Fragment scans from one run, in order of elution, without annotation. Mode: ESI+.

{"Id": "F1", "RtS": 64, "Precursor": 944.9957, "peaks": [[64.9702, 26], [140.0581, 37], [157.8025, 36], [162.0265, 46], [267.1186, 35], [277.3459, 19], [347.2481, 42], [374.9758, 29], [417.9884, 31], [421.0545, 34], [454.0284, 36], [521.8591, 26], [529.1047, 18], [568.8904, 27], [578.2122, 24], [613.9344, 23], [645.0045, 26], [662.5613, 28], [671.6177, 20], [699.0894, 23], [704.8250, 32], [743.8455, 26], [746.8685, 23], [859.0144, 38], [944.9953, 100]]}

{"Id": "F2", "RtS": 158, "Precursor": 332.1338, "peaks": [[79.9528, 5], [99.0088, 9], [104.9987, 60], [109.0353, 16], [114.0565, 10], [130.0586, 7], [149.0318, 100], [150.0342, 19], [172.9716, 10], [178.9717, 11], [180.9962, 12], [187.1028, 8], [231.0310, 10], [245.1252, 6], [276.1354, 7]]}

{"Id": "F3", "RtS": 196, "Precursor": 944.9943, "peaks": [[134.9751, 76], [144.0344, 52], [175.0251, 65], [190.9763, 69], [215.0678, 100], [319.0384, 44], [380.1170, 61], [389.0800, 57], [429.2565, 45], [458.9041, 59], [464.8470, 55], [483.1321, 50], [496.9057, 60], [525.9631, 44], [566.9621, 56], [567.9897, 56], [610.8006, 49], [611.0119, 50], [621.8008, 77], [630.6358, 50], [637.8300, 65], [638.3773, 54], [638.9098, 59], [660.8780, 46], [673.9222, 61], [699.6621, 57], [768.3604, 52], [812.0157, 49], [827.1023, 44], [833.5753, 49], [850.3606, 51], [855.1614, 46], [856.9062, 61], [883.8657, 69], [903.8528, 46], [944.9985, 92]]}

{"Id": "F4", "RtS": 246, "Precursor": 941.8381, "peaks": [[129.0784, 77], [175.0829, 63], [183.9882, 44], [232.9720, 64], [242.1677, 56], [267.0892, 53], [366.1280, 83], [374.2368, 70], [388.9778, 64], [400.1648, 46], [570.7644, 61], [587.7441, 53], [595.2671, 61], [599.0125, 50], [663.3688, 49], [694.9479, 54], [697.7334, 56], [763.0244, 94], [763.8152, 51], [772.7802, 46], [772.9626, 61], [774.9978, 41], [776.4816, 46], [777.4735, 63], [785.8324, 70], [811.8851, 41], [816.4001, 57], [844.0129, 43], [878.0771, 43], [883.0736, 57], [895.5464, 49], [900.3178, 73], [906.1847, 100], [926.7963, 44], [932.8215, 43], [940.0179, 71]]}

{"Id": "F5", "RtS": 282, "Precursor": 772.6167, "peaks": [[109.0643, 12], [127.8681, 9], [167.0531, 10], [176.0419, 15], [184.0519, 100], [185.0523, 9], [186.0571, 9], [194.9781, 12], [217.0925, 9], [228.1630, 9], [245.1157, 13], [292.1184, 10], [295.0820, 10], [326.0181, 9], [338.0919, 8], [340.9124, 9], [345.1467, 9], [383.2433, 10], [396.7956, 13], [469.7587, 8], [501.7563, 10], [502.1661, 9], [504.3290, 10], [508.2563, 10], [535.7141, 10], [542.1473, 10], [557.7972, 11], [571.5435, 9], [579.9960, 9], [610.5154, 9], [612.9841, 11], [696.4894, 9], [712.9116, 10], [757.5430, 9], [770.5988, 13], [770.8361, 11]]}

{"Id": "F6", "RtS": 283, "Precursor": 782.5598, "peaks": [[86.0580, 8], [106.9399, 7], [115.1165, 5], [120.0432, 8], [134.9750, 6], [146.9542, 13], [168.0105, 6], [168.0466, 5], [184.0497, 100], [185.0518, 7], [189.0304, 5], [199.1592, 5], [210.0791, 6], [214.8171, 6], [215.1144, 6], [229.1250, 8], [240.9935, 5], [345.2762, 5], [354.9325, 7], [398.0402, 6], [406.4248, 7], [406.8859, 5], [416.9646, 6], [469.3927, 7], [471.2422, 6], [478.2636, 5], [482.9355, 6], [555.3915, 7], [558.7886, 7], [579.2497, 5], [585.2217, 5], [601.4868, 6], [669.0233, 5], [681.9968, 5], [723.4803, 9], [749.5216, 7]]}

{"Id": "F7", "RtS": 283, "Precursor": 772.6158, "peaks": [[86.0599, 17], [120.0454, 12], [121.0518, 11], [134.9745, 11], [172.0315, 11], [184.0504, 100], [185.0546, 13], [187.1136, 11], [197.0604, 10], [227.1102, 10], [246.1628, 12], [305.0786, 9], [337.2664, 10], [358.1307, 12], [358.2022, 11], [365.2271, 12], [369.0401, 10], [388.9309, 10], [393.0860, 10], [397.9291, 9], [401.9764, 10], [440.9541, 11], [443.1945, 9], [469.3669, 11], [483.0272, 12], [485.2624, 10], [492.1621, 9], [506.0629, 9], [527.3774, 9], [529.2233, 9], [587.4745, 9], [592.3607, 10], [630.6107, 10], [709.5242, 12], [768.5708, 9], [770.6047, 9]]}

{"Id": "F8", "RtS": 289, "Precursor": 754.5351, "peaks": [[49.9520, 14], [86.0570, 17], [87.0590, 16], [121.0672, 15], [124.9685, 17], [134.9773, 15], [136.0444, 20], [140.0415, 19], [162.1479, 17], [170.1149, 15], [184.0497, 100], [187.0076, 14], [187.1299, 19], [198.0300, 16], [199.1283, 16], [211.0370, 17], [291.2086, 18], [301.1716, 16], [337.2632, 14], [338.0884, 19], [361.2633, 15], [389.3662, 16], [396.1664, 19], [403.9798, 14], [470.3580, 17], [487.0201, 17], [495.1214, 14], [504.3470, 14], [540.3484, 17], [566.9241, 14], [568.3308, 16], [571.4529, 18], [573.9420, 15], [588.2601, 14], [615.5459, 14], [734.4143, 16]]}

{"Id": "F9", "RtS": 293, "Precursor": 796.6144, "peaks": [[135.1020, 7], [136.0429, 7], [146.9531, 12], [184.0496, 100], [185.0576, 10], [186.0547, 11], [188.1238, 8], [197.1105, 8], [228.1689, 9], [257.0608, 8], [278.2701, 8], [295.1093, 9], [297.8580, 9], [419.9818, 8], [422.1969, 9], [423.2228, 7], [436.8474, 8], [443.8431, 7], [450.1223, 7], [466.1977, 9], [486.9100, 9], [545.3456, 7], [554.8057, 8], [582.9680, 8], [606.6263, 8], [618.3797, 9], [622.6433, 8], [652.6854, 8], [657.3508, 8], [665.0080, 7], [679.9006, 8], [720.9807, 9], [740.5302, 9], [779.4421, 10], [794.5288, 7], [794.6055, 11]]}

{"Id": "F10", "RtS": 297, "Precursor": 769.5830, "peaks": [[95.0519, 12], [146.9530, 10], [184.0503, 100], [184.0986, 14], [185.0493, 8], [194.9807, 11], [209.0514, 12], [216.0862, 9], [256.8120, 9], [299.1596, 10], [304.2461, 13], [308.0760, 12], [337.0929, 8], [339.2769, 9], [357.2354, 11], [375.6606, 10], [381.0627, 10], [405.1748, 11], [436.8097, 9], [450.4088, 12], [457.3716, 14], [475.9138, 10], [476.2912, 10], [477.3156, 10], [482.3539, 8], [559.9256, 9], [563.5323, 13], [564.0728, 10], [583.1404, 9], [590.5469, 8], [628.5449, 11], [646.9940, 8], [647.0952, 8], [696.4677, 9], [709.4995, 14], [731.5178, 9]]}

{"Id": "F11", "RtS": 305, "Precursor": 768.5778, "peaks": [[85.0536, 10], [86.9106, 10], [124.9729, 7], [129.0717, 7], [146.9549, 16], [184.0492, 100], [185.0545, 15], [194.9765, 8], [236.8265, 7], [244.0958, 11], [247.0744, 9], [296.1074, 8], [311.2388, 7], [339.2846, 6], [363.2729, 7], [374.4406, 10], [376.7137, 7], [384.7197, 6], [428.7004, 7], [433.2069, 6], [444.8699, 7], [506.6576, 7], [510.7422, 7], [551.4956, 7], [556.7226, 8], [563.5242, 7], [564.5314, 13], [577.4996, 9], [578.5224, 9], [615.0278, 10], [627.5291, 7], [695.4493, 11], [707.4844, 9], [707.9680, 7], [708.4949, 7], [711.5375, 7]]}

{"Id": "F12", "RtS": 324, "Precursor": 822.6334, "peaks": [[129.0220, 6], [146.0290, 7], [146.9538, 8], [173.0997, 7], [176.0102, 7], [177.1384, 7], [184.0500, 100], [185.0545, 11], [186.0593, 8], [228.0068, 6], [244.0679, 8], [383.2550, 8], [386.7149, 7], [394.2337, 7], [397.2670, 6], [432.0740, 7], [456.0805, 6], [468.2519, 7], [566.2284, 8], [568.1932, 6], [578.2786, 8], [586.4291, 6], [587.2430, 7], [625.4963, 8], [638.4573, 7], [723.5454, 7], [759.5085, 8], [763.5681, 8], [764.5021, 7], [765.4863, 7], [766.5867, 7], [767.0877, 6], [812.5933, 7], [820.5720, 7], [820.6352, 7], [822.6389, 16]]}

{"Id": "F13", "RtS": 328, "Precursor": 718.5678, "peaks": [[86.0561, 11], [95.0151, 10], [164.9090, 9], [167.9563, 12], [184.0500, 100], [185.0556, 13], [284.9323, 9], [285.2075, 9], [298.2904, 8], [302.1243, 7], [339.2661, 10], [348.9501, 7], [350.6530, 9], [353.9179, 11], [371.1432, 6], [388.1234, 7], [444.3416, 10], [457.8141, 11], [469.9955, 8], [506.2950, 7], [515.2401, 8], [520.5013, 7], [526.4095, 10], [549.4915, 8], [550.2029, 10], [550.4794, 10], [562.2049, 10], [572.4751, 10], [575.4851, 8], [579.5171, 8], [598.2679, 7], [600.4288, 7], [603.5259, 6], [619.0718, 8], [716.5038, 9], [718.5691, 7]]}

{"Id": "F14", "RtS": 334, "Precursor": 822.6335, "peaks": [[86.0561, 6], [97.9883, 7], [117.0575, 8], [124.9684, 6], [134.9749, 8], [146.9493, 6], [151.0865, 6], [153.9817, 8], [184.0494, 100], [185.0532, 8], [215.0326, 6], [229.1007, 8], [236.0835, 8], [333.2884, 9], [377.2306, 7], [400.2600, 6], [422.2867, 6], [502.5133, 7], [508.4891, 9], [544.2643, 7], [553.3596, 8], [573.5079, 7], [599.4954, 8], [619.6061, 7], [619.6556, 7], [695.0050, 9], [695.4715, 7], [723.4807, 7], [725.5481, 6], [760.4122, 8], [761.5419, 7], [763.5895, 7], [765.0679, 7], [767.5552, 6], [820.5262, 7], [822.6370, 11]]}

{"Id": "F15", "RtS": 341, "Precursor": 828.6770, "peaks": [[124.9660, 12], [184.0514, 100], [185.0033, 13], [185.0520, 16], [186.0541, 11], [194.9751, 11], [256.0638, 12], [339.2768, 11], [346.1996, 12], [363.2497, 10], [381.3148, 12], [387.2696, 12], [389.3223, 12], [489.0217, 12], [489.2415, 10], [549.4659, 10], [587.0205, 12], [665.6533, 12], [685.4234, 10], [695.4709, 10], [711.1547, 10], [749.4767, 11], [754.5301, 12], [756.5245, 12], [766.5659, 13], [767.5590, 10], [771.5042, 10], [808.6019, 11], [809.5985, 19], [812.4792, 10], [824.6563, 11], [825.6564, 25], [826.5419, 10], [826.6624, 50], [826.8377, 10], [828.6826, 29]]}

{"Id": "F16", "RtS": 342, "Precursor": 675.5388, "peaks": [[86.0586, 19], [104.0721, 9], [116.0357, 6], [124.9690, 6], [125.0618, 8], [125.0996, 5], [131.0558, 7], [132.1759, 7], [146.9048, 6], [146.9530, 5], [149.0260, 6], [161.9579, 7], [184.0493, 100], [184.0933, 8], [184.8051, 5], [185.0504, 13], [186.0488, 5], [186.1817, 5], [209.0888, 6], [264.2471, 7], [284.1207, 7], [312.1793, 8], [313.2653, 8], [329.1555, 9], [337.0835, 6], [360.1342, 6], [371.1393, 8], [437.4249, 6], [439.1938, 7], [469.3233, 5], [471.2719, 6], [473.2203, 6], [543.1796, 6], [657.1875, 8], [672.6242, 5], [673.6170, 6]]}

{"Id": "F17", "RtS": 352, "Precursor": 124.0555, "peaks": [[62.4225, 100], [85.3987, 94]]}

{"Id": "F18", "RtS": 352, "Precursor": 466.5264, "peaks": [[129.0151, 8], [210.0587, 5], [214.2332, 7], [240.2500, 8], [242.2706, 11], [243.2608, 4], [245.2401, 5], [282.1736, 3], [294.2978, 6], [302.2624, 7], [353.0805, 4], [367.1021, 7], [382.1424, 5], [421.2985, 7], [463.2961, 7], [464.4992, 6], [466.5277, 100]]}

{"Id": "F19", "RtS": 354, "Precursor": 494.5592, "peaks": [[115.9285, 6], [121.0342, 7], [154.9850, 4], [176.0417, 9], [188.0092, 7], [198.1109, 6], [237.0803, 5], [242.2634, 7], [242.9477, 3], [247.2242, 4], [250.1053, 7], [250.1367, 7], [250.2373, 6], [269.2441, 5], [293.2064, 3], [307.1206, 7], [326.3265, 5], [328.1787, 6], [336.3101, 6], [339.2037, 5], [339.2770, 4], [353.2225, 5], [363.2007, 7], [364.3419, 7], [383.1846, 3], [395.3156, 5], [420.2505, 4], [439.7979, 7], [488.6572, 4], [490.2317, 4], [490.8084, 4], [491.2842, 5], [492.5364, 8], [494.5592, 100]]}

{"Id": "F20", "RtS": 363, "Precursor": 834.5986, "peaks": [[86.0578, 6], [87.0033, 5], [104.0721, 6], [142.9814, 5], [146.9537, 5], [160.0682, 5], [163.1265, 7], [168.0877, 5], [184.0497, 100], [185.0530, 23], [186.0542, 16], [196.0455, 5], [198.0702, 5], [205.1745, 6], [265.2337, 5], [341.2977, 5], [385.2578, 5], [389.2991, 9], [409.1261, 5], [542.4664, 5], [626.5289, 5], [630.3455, 6], [649.5426, 6], [652.5370, 5], [654.5351, 5], [709.5129, 5], [733.5267, 7], [772.4823, 5], [773.5167, 5], [775.5340, 7], [794.5828, 5], [808.4838, 5], [808.5832, 5], [816.6949, 6], [819.5776, 5], [832.5608, 5]]}

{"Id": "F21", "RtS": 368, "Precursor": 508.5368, "peaks": [[129.0401, 10], [134.9681, 8], [139.0808, 6], [143.0791, 6], [199.0723, 6], [254.2288, 6], [256.2455, 10], [256.2870, 6], [257.2621, 10], [266.0636, 4], [266.2711, 6], [284.2773, 12], [284.3154, 6], [287.1281, 5], [312.3062, 5], [339.2921, 8], [361.2867, 8], [367.1445, 6], [386.1680, 5], [391.3341, 5], [458.2741, 7], [490.5538, 7], [506.5805, 7], [508.5394, 100]]}

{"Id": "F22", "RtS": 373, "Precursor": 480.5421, "peaks": [[114.1415, 10], [116.9264, 11], [151.9825, 13], [163.1216, 11], [214.1562, 11], [223.0446, 29], [224.0443, 12], [225.0227, 22], [225.0565, 15], [226.0240, 9], [227.0068, 16], [228.2179, 15], [230.9917, 13], [254.1337, 11], [254.2659, 12], [256.2462, 20], [256.2838, 14], [259.0827, 12], [282.0305, 9], [284.1679, 11], [286.0047, 9], [293.1320, 11], [299.0485, 43], [300.0446, 21], [301.0492, 16], [303.0099, 11], [313.3188, 15], [337.0840, 12], [339.2725, 12], [355.0617, 10], [405.2715, 11], [437.4712, 12], [464.5082, 12], [464.5642, 11], [478.3202, 9], [480.5415, 100]]}

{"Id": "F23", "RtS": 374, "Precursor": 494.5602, "peaks": [[85.0665, 2], [104.9667, 2], [115.0291, 2], [133.0737, 3], [135.0582, 2], [152.9720, 3], [165.0701, 2], [168.0904, 3], [187.8923, 3], [214.1009, 2], [225.0788, 2], [229.2244, 3], [242.2671, 4], [247.1682, 2], [259.8480, 2], [270.3000, 5], [271.3003, 2], [285.1474, 2], [291.0593, 1], [322.3315, 2], [324.1579, 2], [325.1286, 2], [349.8683, 2], [364.9347, 2], [367.1597, 3], [377.7989, 2], [394.4155, 2], [411.1436, 2], [413.3111, 2], [438.6528, 2], [456.2633, 2], [476.2181, 3], [482.8525, 3], [490.8620, 1], [492.5520, 3], [494.5597, 100]]}

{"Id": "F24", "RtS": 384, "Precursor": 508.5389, "peaks": [[88.0378, 4], [109.0622, 6], [116.0743, 3], [156.1483, 4], [173.9378, 5], [184.0503, 3], [200.1790, 4], [213.2232, 4], [242.2590, 4], [245.9320, 5], [256.2468, 12], [257.2501, 3], [257.2745, 3], [258.2615, 3], [285.1909, 5], [285.2782, 3], [310.2856, 3], [325.6988, 3], [326.3844, 3], [352.2932, 6], [354.3559, 3], [360.2670, 5], [369.8501, 5], [372.3279, 3], [421.4990, 4], [438.4945, 4], [450.4389, 5], [451.1143, 3], [464.2256, 6], [464.5169, 4], [465.3821, 4], [490.5286, 3], [492.5767, 4], [506.4922, 4], [506.5565, 3], [508.5389, 100]]}

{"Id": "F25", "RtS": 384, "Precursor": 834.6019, "peaks": [[86.0617, 6], [118.9737, 4], [121.0704, 4], [146.9541, 11], [164.9755, 4], [173.0552, 4], [184.0499, 100], [185.0538, 11], [291.2560, 5], [294.1982, 4], [305.1418, 5], [339.2737, 6], [361.2652, 7], [361.2903, 7], [467.5209, 4], [474.3804, 4], [551.4911, 4], [574.4655, 4], [578.5130, 4], [625.4992, 4], [648.5178, 8], [649.4979, 8], [667.5124, 4], [693.6071, 5], [748.4945, 4], [749.5215, 4], [766.5466, 4], [768.5799, 5], [773.4941, 4], [774.5663, 4], [775.5285, 4], [777.5332, 5], [790.5708, 4], [817.6049, 4], [832.5811, 4], [834.5914, 9]]}

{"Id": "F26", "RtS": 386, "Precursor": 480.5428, "peaks": [[89.0370, 5], [97.0673, 6], [127.0420, 5], [133.0529, 4], [135.8495, 4], [138.0321, 8], [140.0343, 4], [162.9996, 5], [200.1760, 5], [202.0114, 6], [226.2270, 5], [228.2150, 5], [228.2469, 5], [239.1235, 7], [242.2697, 9], [254.2648, 6], [256.2485, 14], [256.2784, 4], [259.2616, 5], [270.3016, 4], [283.3037, 6], [323.2419, 6], [328.3337, 5], [335.2029, 5], [337.1018, 5], [354.3557, 5], [394.2256, 4], [423.4188, 6], [424.7415, 5], [451.9630, 4], [464.1996, 5], [464.5058, 9], [465.5139, 8], [472.2176, 5], [478.5237, 5], [480.5416, 100]]}

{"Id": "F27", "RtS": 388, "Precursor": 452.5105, "peaks": [[85.0645, 14], [89.0201, 8], [97.0339, 10], [133.0551, 14], [140.0437, 8], [142.1647, 14], [144.0676, 12], [145.0717, 10], [157.9446, 10], [170.9793, 4], [181.0281, 10], [187.0155, 6], [200.1765, 10], [208.0924, 11], [226.2867, 9], [228.2439, 9], [251.7934, 9], [256.2516, 11], [256.2835, 9], [257.0670, 9], [278.2899, 14], [280.2262, 6], [284.3184, 10], [304.2496, 6], [311.0948, 11], [312.1476, 7], [337.1711, 12], [343.4201, 10], [391.8135, 9], [393.2590, 9], [397.1755, 9], [409.2306, 9], [416.8017, 8], [443.1605, 7], [450.4891, 9], [452.5114, 100]]}

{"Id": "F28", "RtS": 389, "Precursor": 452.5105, "peaks": [[89.0314, 9], [96.8891, 8], [107.0345, 8], [133.0690, 8], [155.0421, 6], [177.1040, 9], [187.0103, 13], [193.0259, 12], [195.1032, 11], [196.0931, 9], [200.2127, 8], [202.9452, 10], [214.2434, 10], [228.2064, 8], [228.2502, 7], [239.1268, 9], [242.2668, 18], [253.9118, 8], [254.2649, 9], [256.2505, 12], [256.2774, 6], [257.1056, 8], [257.2841, 6], [257.3096, 9], [279.1764, 9], [288.1733, 10], [304.2188, 7], [330.9292, 7], [363.9175, 7], [380.7684, 8], [386.1601, 6], [410.7204, 12], [414.3005, 10], [421.2419, 9], [450.4052, 6], [452.5105, 100]]}

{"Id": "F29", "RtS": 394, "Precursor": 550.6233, "peaks": [[86.0211, 9], [124.0633, 8], [168.0492, 7], [181.0270, 9], [192.9873, 17], [193.9884, 8], [202.1304, 9], [216.1304, 7], [223.0461, 22], [225.0254, 8], [258.2578, 8], [266.2698, 8], [268.9706, 7], [270.2967, 7], [281.0331, 16], [284.9934, 18], [285.0400, 8], [297.0746, 7], [297.1074, 7], [298.3045, 9], [299.0505, 13], [299.0776, 8], [299.3149, 8], [303.0549, 8], [306.1349, 13], [313.1711, 8], [350.7130, 8], [355.0602, 15], [356.0609, 13], [357.0594, 7], [473.4199, 7], [502.2645, 7], [534.5877, 8], [534.7624, 8], [548.6074, 10], [550.6215, 100]]}

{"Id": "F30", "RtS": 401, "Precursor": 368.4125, "peaks": [[47.0276, 10], [81.0287, 8], [91.0163, 11], [93.0309, 14], [101.0133, 12], [109.0725, 12], [122.0712, 11], [134.0801, 12], [135.0881, 8], [147.0867, 12], [159.0887, 10], [161.0710, 10], [161.1139, 9], [177.9993, 11], [180.1544, 15], [183.0690, 12], [187.1297, 9], [215.1609, 7], [230.1220, 8], [236.8539, 8], [236.9335, 9], [243.1927, 14], [253.0949, 18], [269.1333, 11], [271.1560, 13], [284.2816, 13], [287.0234, 10], [311.0633, 11], [324.3043, 8], [325.3291, 15], [343.1587, 13], [366.2609, 7], [366.3788, 12], [368.4133, 100]]}

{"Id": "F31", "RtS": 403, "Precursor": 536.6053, "peaks": [[97.0281, 6], [139.1183, 8], [186.1032, 7], [211.0196, 8], [239.9483, 6], [244.1114, 6], [249.1349, 6], [255.2281, 6], [256.1437, 5], [264.0987, 6], [264.2464, 6], [270.2970, 8], [271.2476, 7], [280.2544, 6], [281.2738, 10], [282.2633, 100], [282.3054, 6], [282.3510, 5], [283.2680, 17], [283.3038, 6], [284.2865, 6], [295.2767, 7], [299.2936, 20], [301.0369, 8], [364.9649, 8], [392.7588, 7], [428.7169, 5], [447.3515, 6], [473.7051, 6], [481.5034, 5], [492.5382, 8], [533.3104, 6], [534.1508, 6], [534.5618, 14], [534.8173, 6], [536.6049, 82]]}

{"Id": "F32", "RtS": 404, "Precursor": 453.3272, "peaks": [[81.0342, 20], [101.0415, 26], [102.0595, 28], [111.9975, 24], [116.0723, 17], [138.1024, 18], [162.9872, 14], [163.0710, 18], [168.1086, 23], [180.1414, 18], [187.0135, 100], [188.0174, 23], [189.2452, 13], [195.0478, 16], [199.0528, 19], [205.0211, 18], [214.2349, 17], [228.2161, 41], [229.2186, 22], [246.2223, 17], [256.2502, 15], [257.2397, 19], [284.2788, 12], [295.0039, 20], [298.2945, 20], [345.3430, 18], [446.1168, 11], [451.3011, 14], [451.5094, 18]]}

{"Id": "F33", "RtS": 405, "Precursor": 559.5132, "peaks": [[88.0341, 8], [142.9104, 19], [144.0465, 10], [224.0080, 8], [255.2094, 12], [257.8044, 8], [261.9484, 12], [287.0913, 13], [297.2618, 6], [302.2319, 7], [313.2662, 10], [338.3300, 5], [345.3688, 13], [388.3747, 11], [447.2637, 10], [479.2383, 6], [523.0679, 6], [542.8425, 7], [556.2028, 7], [557.4036, 12], [559.5126, 100]]}

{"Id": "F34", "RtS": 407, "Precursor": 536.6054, "peaks": [[109.0644, 8], [110.0385, 6], [116.0766, 9], [138.0230, 10], [184.0451, 8], [206.1728, 8], [217.1343, 8], [254.2733, 8], [264.2444, 10], [270.2668, 8], [273.2327, 9], [281.2794, 28], [282.2619, 88], [282.3062, 7], [283.1870, 7], [283.2657, 35], [284.2819, 14], [284.3123, 7], [284.3525, 8], [285.2806, 8], [299.2935, 23], [301.2822, 8], [306.0735, 8], [307.0969, 9], [310.2992, 10], [312.3555, 7], [323.1245, 7], [334.1669, 7], [419.2169, 7], [492.1096, 7], [492.5446, 9], [520.0216, 8], [520.5159, 7], [531.6617, 7], [534.5644, 16], [536.6057, 100]]}

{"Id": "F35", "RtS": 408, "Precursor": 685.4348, "peaks": [[111.0863, 6], [117.0578, 3], [119.0563, 4], [146.9558, 5], [184.0508, 25], [184.0857, 4], [190.1367, 4], [204.0687, 4], [215.1673, 3], [217.1725, 3], [225.0309, 3], [286.2971, 3], [303.2180, 3], [325.2690, 3], [326.2198, 3], [331.1938, 3], [339.2816, 3], [364.8137, 4], [388.1753, 4], [416.4174, 3], [432.3642, 3], [440.1746, 3], [496.2731, 12], [496.5476, 4], [497.2665, 7], [543.4916, 3], [548.4199, 3], [551.4548, 3], [552.3279, 8], [553.3268, 4], [556.3251, 4], [609.3858, 4], [664.4320, 8], [665.4637, 7], [683.5021, 4], [685.4330, 100]]}

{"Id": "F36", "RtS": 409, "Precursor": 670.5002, "peaks": [[111.0819, 9], [133.0349, 9], [149.1040, 7], [154.0290, 9], [162.0798, 9], [163.1194, 7], [181.0233, 12], [184.0512, 23], [187.0922, 9], [194.1023, 10], [206.1214, 8], [221.0572, 8], [221.9123, 9], [233.1667, 8], [266.2618, 9], [276.1096, 8], [281.7605, 8], [283.2422, 10], [301.1997, 8], [301.2997, 9], [311.2360, 7], [311.2845, 19], [327.2044, 12], [328.2625, 9], [332.9109, 9], [344.1362, 9], [405.2961, 12], [422.1571, 8], [427.2865, 9], [558.3692, 28], [559.2595, 10], [661.4413, 8], [666.2661, 10], [666.7383, 9], [668.5910, 8], [670.5003, 100]]}

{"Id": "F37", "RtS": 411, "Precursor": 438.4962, "peaks": [[58.0451, 4], [85.0665, 3], [86.0857, 5], [131.0742, 3], [133.0760, 3], [180.9696, 2], [181.2023, 3], [186.1549, 3], [186.2007, 8], [214.2260, 4], [237.1910, 3], [238.2240, 3], [242.2653, 11], [243.2768, 3], [245.0817, 3], [256.7616, 2], [326.3559, 3], [338.1836, 3], [353.3726, 3], [355.0826, 4], [355.3511, 3], [362.3305, 2], [364.0505, 2], [377.6832, 3], [405.4478, 3], [420.2309, 3], [422.1648, 5], [434.4869, 2], [435.3243, 2], [436.4408, 4], [436.4783, 2], [436.8770, 2], [438.4946, 100]]}

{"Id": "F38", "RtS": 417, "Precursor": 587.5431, "peaks": [[70.0522, 11], [123.0486, 8], [166.0908, 10], [191.1630, 9], [207.1528, 7], [241.1415, 16], [245.1375, 13], [265.1690, 9], [266.0309, 10], [311.2458, 9], [352.3116, 9], [354.1462, 9], [362.1749, 8], [405.8917, 7], [418.2318, 16], [437.4500, 6], [447.2798, 8], [451.3463, 9], [489.3213, 7], [505.3204, 12], [518.3448, 13], [530.3943, 11], [546.5394, 7], [550.0771, 7], [559.2347, 10], [568.2261, 7], [583.1072, 9], [584.2935, 9], [585.3030, 6], [585.4510, 15], [585.5387, 9], [587.5410, 100]]}

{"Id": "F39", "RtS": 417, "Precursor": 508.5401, "peaks": [[85.0647, 2], [102.0614, 1], [103.0626, 1], [109.0683, 1], [113.0542, 1], [123.0840, 1], [127.1026, 1], [130.0880, 1], [133.0553, 2], [138.0720, 1], [140.0345, 1], [167.8792, 1], [184.8604, 1], [189.0770, 1], [226.1944, 1], [227.2361, 1], [242.2645, 1], [255.7876, 1], [256.2476, 12], [256.2854, 1], [257.2501, 2], [270.3352, 1], [282.2729, 2], [284.2799, 6], [285.2809, 4], [290.9475, 2], [312.3044, 1], [348.7537, 1], [365.3412, 2], [411.1115, 1], [415.3669, 1], [425.4469, 1], [493.5039, 2], [501.9081, 1], [506.5611, 4], [508.5402, 100]]}

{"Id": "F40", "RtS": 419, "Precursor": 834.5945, "peaks": [[95.0521, 11], [108.9004, 12], [119.0571, 13], [131.0606, 11], [135.0721, 12], [142.9198, 11], [144.0464, 11], [146.9555, 44], [166.0782, 12], [168.9397, 13], [169.1620, 11], [184.0498, 100], [185.0544, 22], [346.1397, 13], [467.2675, 11], [472.3418, 11], [476.3659, 11], [594.3028, 11], [623.5026, 12], [627.5179, 18], [629.5303, 18], [647.5010, 13], [649.5125, 14], [651.5292, 33], [652.5401, 12], [768.6002, 15], [771.4924, 17], [774.5067, 18], [775.5193, 31], [776.5074, 14], [780.5513, 15], [785.1812, 11], [830.5681, 12], [831.5663, 20], [832.5869, 19], [834.5950, 78]]}

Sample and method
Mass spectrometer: maXis
Sample: method: C18 reversed-phase, positive ESI, maXis qTOF; run type: blank
Project: Cross Sectional CF Sputum Samples
